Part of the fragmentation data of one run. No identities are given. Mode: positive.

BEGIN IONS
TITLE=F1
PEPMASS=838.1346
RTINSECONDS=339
245.112 100
583.324 35
653.360 23
827.422 20
584.322 15
453.248 14
340.159 13
455.263 13
638.349 12
246.115 12
END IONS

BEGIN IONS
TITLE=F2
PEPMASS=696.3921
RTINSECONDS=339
245.115 100
200.136 62
583.318 61
155.118 35
622.024 27
342.187 24
308.199 24
409.237 19
217.124 19
638.340 18
END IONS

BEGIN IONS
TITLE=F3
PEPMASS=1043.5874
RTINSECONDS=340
245.114 100
827.428 35
583.317 30
828.432 15
246.114 13
455.263 11
1032.589 9
373.169 8
342.177 8
933.551 7
END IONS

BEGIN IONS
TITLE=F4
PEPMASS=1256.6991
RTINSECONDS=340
827.429 100
245.113 94
583.327 51
828.442 33
653.356 31
584.327 26
453.242 21
654.368 18
636.347 13
1032.622 13
END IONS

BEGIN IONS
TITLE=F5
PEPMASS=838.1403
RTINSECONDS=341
245.113 100
583.321 32
340.162 18
453.245 18
653.357 17
342.179 16
827.421 14
246.118 14
226.122 13
584.327 12
END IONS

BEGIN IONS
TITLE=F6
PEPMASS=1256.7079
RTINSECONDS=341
827.430 100
245.113 75
828.437 56
583.322 55
653.357 40
654.369 26
635.355 21
829.429 19
1032.615 17
455.268 16
END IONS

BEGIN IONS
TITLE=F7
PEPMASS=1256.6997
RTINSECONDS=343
827.430 100
245.113 83
583.326 68
653.359 60
828.432 58
373.172 25
246.118 18
654.371 18
829.440 16
355.157 16
END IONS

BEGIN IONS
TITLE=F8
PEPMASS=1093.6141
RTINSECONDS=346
344.182 100
926.495 51
227.102 27
583.327 24
927.509 23
199.106 12
345.185 11
472.239 10
584.330 10
865.472 7
END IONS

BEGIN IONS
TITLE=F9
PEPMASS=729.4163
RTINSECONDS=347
344.180 100
200.138 57
227.105 47
583.320 42
342.181 32
455.263 27
228.135 24
199.107 23
584.323 22
229.121 21
END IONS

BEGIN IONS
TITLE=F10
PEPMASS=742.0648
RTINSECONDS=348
200.138 100
666.012 31
666.365 29
667.038 27
183.115 24
227.099 17
195.112 15
211.142 15
344.176 15
312.190 14
END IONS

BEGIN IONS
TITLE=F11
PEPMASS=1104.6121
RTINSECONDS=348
344.184 100
926.503 40
1104.616 31
927.497 31
991.040 31
990.545 26
345.186 25
583.327 22
227.103 21
991.558 17
END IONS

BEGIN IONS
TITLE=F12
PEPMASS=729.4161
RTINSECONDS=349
344.180 100
200.137 99
583.321 81
227.102 62
342.184 51
638.349 42
584.326 38
455.267 37
229.118 32
472.289 32
END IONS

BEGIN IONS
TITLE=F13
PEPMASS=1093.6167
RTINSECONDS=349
344.181 100
926.501 57
583.326 39
927.500 37
227.102 34
345.184 24
1032.607 12
584.326 11
472.240 11
342.181 10
END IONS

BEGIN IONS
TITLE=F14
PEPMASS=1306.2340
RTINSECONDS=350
344.181 100
926.501 86
653.362 42
927.505 37
583.328 36
345.184 19
654.365 17
584.328 14
227.101 12
472.243 12
END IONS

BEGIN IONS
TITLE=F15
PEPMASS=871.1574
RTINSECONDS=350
344.179 100
583.323 54
227.101 35
653.363 31
340.161 25
455.265 20
453.246 20
345.184 20
342.178 19
638.348 18
END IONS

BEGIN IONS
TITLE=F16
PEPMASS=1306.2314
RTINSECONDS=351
344.180 100
926.499 86
653.359 35
927.503 34
583.320 30
345.184 21
654.363 15
453.243 14
928.508 13
227.106 10
END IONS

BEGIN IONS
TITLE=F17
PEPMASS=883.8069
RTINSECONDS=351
344.180 100
340.161 71
226.116 55
817.437 55
453.242 53
227.104 52
816.775 52
817.095 49
173.128 37
817.761 33
END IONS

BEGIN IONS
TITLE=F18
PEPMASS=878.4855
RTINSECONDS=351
344.181 100
653.356 36
453.250 32
227.104 30
583.325 29
340.158 27
455.254 22
584.335 20
345.182 19
342.174 18
END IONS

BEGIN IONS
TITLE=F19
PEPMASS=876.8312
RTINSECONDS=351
344.185 100
227.105 38
340.159 34
653.357 32
226.118 30
583.325 28
199.109 26
455.259 25
638.353 21
245.128 20
END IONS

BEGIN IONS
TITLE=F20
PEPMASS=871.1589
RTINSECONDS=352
344.179 100
583.323 58
653.365 30
453.247 29
227.105 24
340.161 21
199.109 20
229.117 20
455.260 20
638.352 19
END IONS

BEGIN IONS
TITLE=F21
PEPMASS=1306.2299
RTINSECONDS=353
344.181 100
926.494 76
927.498 44
653.361 42
583.320 42
345.184 21
584.326 21
654.365 20
1025.564 16
227.097 15
END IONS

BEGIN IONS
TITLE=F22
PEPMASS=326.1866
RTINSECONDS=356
135.091 100
136.098 33
179.152 14
178.139 8
308.171 7
163.124 6
176.125 5
250.097 4
161.106 4
175.126 4
END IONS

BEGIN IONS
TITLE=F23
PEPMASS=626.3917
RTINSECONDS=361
623.033 100
624.036 35
541.000 11
360.190 10
263.144 7
559.015 5
331.948 4
622.030 4
542.012 3
477.992 3
END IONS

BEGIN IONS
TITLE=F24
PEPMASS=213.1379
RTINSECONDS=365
122.086 100
213.135 63
121.076 23
197.102 11
80.039 8
123.083 7
97.101 6
198.088 6
123.104 5
170.186 5
END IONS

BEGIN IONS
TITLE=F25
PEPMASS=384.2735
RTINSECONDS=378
179.152 100
136.100 100
206.116 29
150.055 19
137.102 17
123.094 11
135.091 11
180.162 8
164.067 7
180.144 5
END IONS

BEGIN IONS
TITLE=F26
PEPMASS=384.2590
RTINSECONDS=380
179.150 100
136.097 81
206.116 40
123.087 15
137.099 12
150.048 10
180.162 7
164.076 6
207.121 4
108.069 4
END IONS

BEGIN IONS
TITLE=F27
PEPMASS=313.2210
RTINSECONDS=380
136.098 100
179.152 31
225.149 13
135.092 10
137.103 10
119.087 9
176.129 9
296.233 8
180.154 8
227.160 7
END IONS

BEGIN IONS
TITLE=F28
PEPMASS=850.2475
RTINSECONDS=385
355.069 100
371.099 54
299.060 46
356.073 44
359.031 29
429.085 22
281.055 21
341.023 19
223.070 18
285.011 17
END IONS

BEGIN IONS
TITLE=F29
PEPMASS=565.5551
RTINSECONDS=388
310.316 100
282.286 62
283.287 37
327.339 35
311.319 26
310.280 23
299.314 20
281.310 18
309.345 15
297.240 7
END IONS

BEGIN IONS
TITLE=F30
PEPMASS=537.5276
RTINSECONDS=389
282.280 100
299.307 27
281.298 24
283.270 12
283.237 11
283.302 8
300.291 7
300.045 6
225.050 5
284.287 5
END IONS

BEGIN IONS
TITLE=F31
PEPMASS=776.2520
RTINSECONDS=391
355.077 100
299.064 46
223.067 38
371.109 34
359.035 32
356.074 30
429.101 26
341.028 23
281.054 21
357.077 18
END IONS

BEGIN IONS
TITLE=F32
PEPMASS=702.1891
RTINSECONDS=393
355.062 100
355.102 76
223.059 71
359.015 60
284.995 51
299.068 49
356.052 46
285.017 45
356.071 43
225.045 31
END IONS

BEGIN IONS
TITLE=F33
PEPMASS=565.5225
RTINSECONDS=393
282.285 100
310.319 81
327.352 31
281.313 27
311.323 22
281.279 17
283.288 14
309.324 13
310.362 12
299.319 12
END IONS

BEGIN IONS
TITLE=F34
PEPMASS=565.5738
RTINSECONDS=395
282.271 100
310.307 84
299.312 40
310.255 29
281.291 27
311.312 24
283.287 22
299.281 19
327.333 18
327.370 13
END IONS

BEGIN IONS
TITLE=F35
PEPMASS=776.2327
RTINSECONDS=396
355.068 100
299.058 59
359.029 44
356.072 34
371.099 32
285.009 28
341.014 26
429.087 25
223.062 22
357.060 21
END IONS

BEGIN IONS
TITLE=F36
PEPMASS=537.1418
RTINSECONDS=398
282.276 100
355.078 31
281.296 21
355.112 19
299.312 18
299.073 17
225.028 13
285.042 11
267.021 11
283.278 11
END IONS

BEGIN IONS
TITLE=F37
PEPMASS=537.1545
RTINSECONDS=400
282.279 100
281.292 19
299.301 16
283.282 14
355.076 4
310.313 4
280.277 3
299.064 3
534.460 3
387.185 3
END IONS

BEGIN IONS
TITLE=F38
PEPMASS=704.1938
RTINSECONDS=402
355.074 100
356.071 65
299.060 57
223.063 52
429.088 42
285.008 37
357.067 35
225.038 33
359.032 30
167.052 24
END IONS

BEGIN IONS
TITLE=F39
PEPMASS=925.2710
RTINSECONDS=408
355.071 100
371.100 62
429.093 38
359.026 32
299.059 29
356.074 28
445.117 21
357.069 21
285.013 20
373.099 19
END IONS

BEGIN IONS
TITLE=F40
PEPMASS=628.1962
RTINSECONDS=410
355.075 100
223.063 72
299.065 62
285.012 58
225.046 41
359.028 40
281.053 40
356.076 38
267.006 29
357.075 19
END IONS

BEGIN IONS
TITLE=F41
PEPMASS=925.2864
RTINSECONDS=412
355.069 100
371.103 55
356.077 47
429.083 42
359.038 36
357.066 31
223.062 30
299.070 29
297.084 26
341.008 26
END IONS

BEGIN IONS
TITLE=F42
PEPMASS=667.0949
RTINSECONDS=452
622.029 100
623.046 16
623.014 12
539.987 4
393.968 3
624.002 3
558.036 3
570.025 2
477.996 2
470.956 2
END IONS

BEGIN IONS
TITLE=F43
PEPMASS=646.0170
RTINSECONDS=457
644.013 100
643.941 10
140.083 8
298.828 7
410.929 6
646.015 6
483.014 6
512.951 5
302.914 5
END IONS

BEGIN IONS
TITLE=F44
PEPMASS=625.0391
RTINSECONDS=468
622.029 100
623.032 30
540.006 11
477.990 4
558.013 4
393.972 3
475.992 3
541.010 3
455.988 3
331.952 2
END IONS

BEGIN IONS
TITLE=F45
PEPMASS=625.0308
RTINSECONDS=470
622.027 100
623.034 30
539.998 12
477.979 5
558.008 5
540.996 3
475.984 3
393.962 3
455.970 2
455.992 2
END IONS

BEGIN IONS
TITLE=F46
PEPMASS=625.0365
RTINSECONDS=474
622.029 100
623.030 31
540.007 14
477.988 5
558.019 4
393.971 4
541.009 4
475.995 3
455.989 2
415.973 2
END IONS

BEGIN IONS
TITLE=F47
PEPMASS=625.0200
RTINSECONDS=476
622.022 100
623.022 31
540.000 12
477.987 3
558.027 3
475.994 3
541.021 3
393.970 3
455.986 3
413.974 2
END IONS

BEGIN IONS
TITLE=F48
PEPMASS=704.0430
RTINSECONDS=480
644.011 100
645.015 17
82.940 7
311.045 6
417.024 5
208.074 5
625.044 5
226.914 5
468.882 5
486.023 4
END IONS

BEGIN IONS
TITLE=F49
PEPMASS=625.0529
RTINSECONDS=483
622.024 100
623.027 35
540.002 12
477.986 5
558.011 4
541.004 3
393.967 3
455.986 3
475.990 3
END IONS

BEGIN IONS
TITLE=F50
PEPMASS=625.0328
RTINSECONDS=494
622.030 100
623.033 33
540.006 14
477.992 6
558.018 5
393.972 4
541.011 3
475.996 3
331.956 2
413.976 2
END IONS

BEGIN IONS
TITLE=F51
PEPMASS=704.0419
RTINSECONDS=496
644.007 100
645.022 21
602.025 13
472.848 6
622.028 6
401.949 6
140.000 6
314.933 6
504.794 5
300.733 5
END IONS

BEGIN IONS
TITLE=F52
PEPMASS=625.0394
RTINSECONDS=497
622.032 100
623.034 33
540.008 13
477.990 5
558.019 4
393.971 3
541.011 3
455.987 3
475.997 2
413.978 2
END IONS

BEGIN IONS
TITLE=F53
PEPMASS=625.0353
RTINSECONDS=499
622.029 100
623.033 31
540.006 12
477.990 4
558.018 4
541.010 3
393.971 3
455.987 3
475.994 3
END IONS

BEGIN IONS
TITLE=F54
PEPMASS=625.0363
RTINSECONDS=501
622.029 100
623.032 31
540.006 12
477.990 5
558.015 4
393.969 3
541.010 3
455.989 3
475.993 3
413.976 2
END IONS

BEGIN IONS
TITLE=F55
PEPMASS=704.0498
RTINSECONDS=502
644.012 100
645.008 26
297.008 7
602.997 5
511.058 5
263.036 4
644.951 4
622.016 4
685.963 4
358.873 4
END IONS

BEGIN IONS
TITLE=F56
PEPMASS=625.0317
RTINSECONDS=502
622.029 100
623.032 31
540.008 14
477.992 5
558.016 4
541.008 3
475.995 3
393.969 3
455.990 2
END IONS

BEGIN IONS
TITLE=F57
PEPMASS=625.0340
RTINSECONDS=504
622.029 100
623.032 31
540.008 12
477.991 5
558.018 4
541.009 3
475.994 3
455.990 3
393.971 3
413.977 2
END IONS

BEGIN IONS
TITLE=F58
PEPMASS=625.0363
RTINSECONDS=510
622.029 100
623.032 33
540.007 11
558.017 5
477.989 5
393.971 3
475.993 3
541.010 3
415.973 2
455.989 2
END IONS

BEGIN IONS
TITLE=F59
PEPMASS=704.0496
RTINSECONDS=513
644.013 100
645.023 19
643.940 6
540.283 6
646.016 6
280.883 6
83.951 4
217.987 4
END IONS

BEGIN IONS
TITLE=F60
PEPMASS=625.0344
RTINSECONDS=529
622.028 100
623.032 30
540.007 14
477.988 5
558.016 5
475.994 4
393.970 3
455.989 3
541.008 3
331.954 2
END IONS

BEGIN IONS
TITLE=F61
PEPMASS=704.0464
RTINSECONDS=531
644.012 100
645.006 19
468.116 7
185.045 5
560.408 5
312.983 5
622.081 5
360.012 5
603.045 5
462.865 5
END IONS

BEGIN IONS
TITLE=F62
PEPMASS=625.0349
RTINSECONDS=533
622.028 100
623.032 33
540.007 12
477.989 4
558.016 4
541.006 3
475.994 3
393.971 3
455.986 2
END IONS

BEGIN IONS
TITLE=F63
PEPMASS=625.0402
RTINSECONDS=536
622.030 100
623.033 29
540.008 12
477.991 4
558.019 4
541.008 3
393.972 2
475.996 2
455.988 2
END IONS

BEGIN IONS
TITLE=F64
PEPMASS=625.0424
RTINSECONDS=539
622.029 100
623.031 31
540.007 12
477.988 5
558.017 4
475.992 4
541.007 4
393.970 3
455.985 2
413.977 2
END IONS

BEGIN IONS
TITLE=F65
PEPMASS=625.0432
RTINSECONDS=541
622.028 100
623.032 32
540.006 11
477.991 5
558.015 5
475.993 4
541.011 3
393.968 3
455.987 2
END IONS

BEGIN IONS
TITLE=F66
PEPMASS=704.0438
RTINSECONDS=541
644.012 100
645.011 15
602.020 12
465.007 5
539.999 5
469.908 5
465.218 4
184.975 4
479.959 4
311.953 4
END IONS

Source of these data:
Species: Staphylococcus aureus
Mass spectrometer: impact
Time: 4.00 h
Method: positive polarity, MS2
Medium: RPMI + 10% LB
Strain: D712
Dataset: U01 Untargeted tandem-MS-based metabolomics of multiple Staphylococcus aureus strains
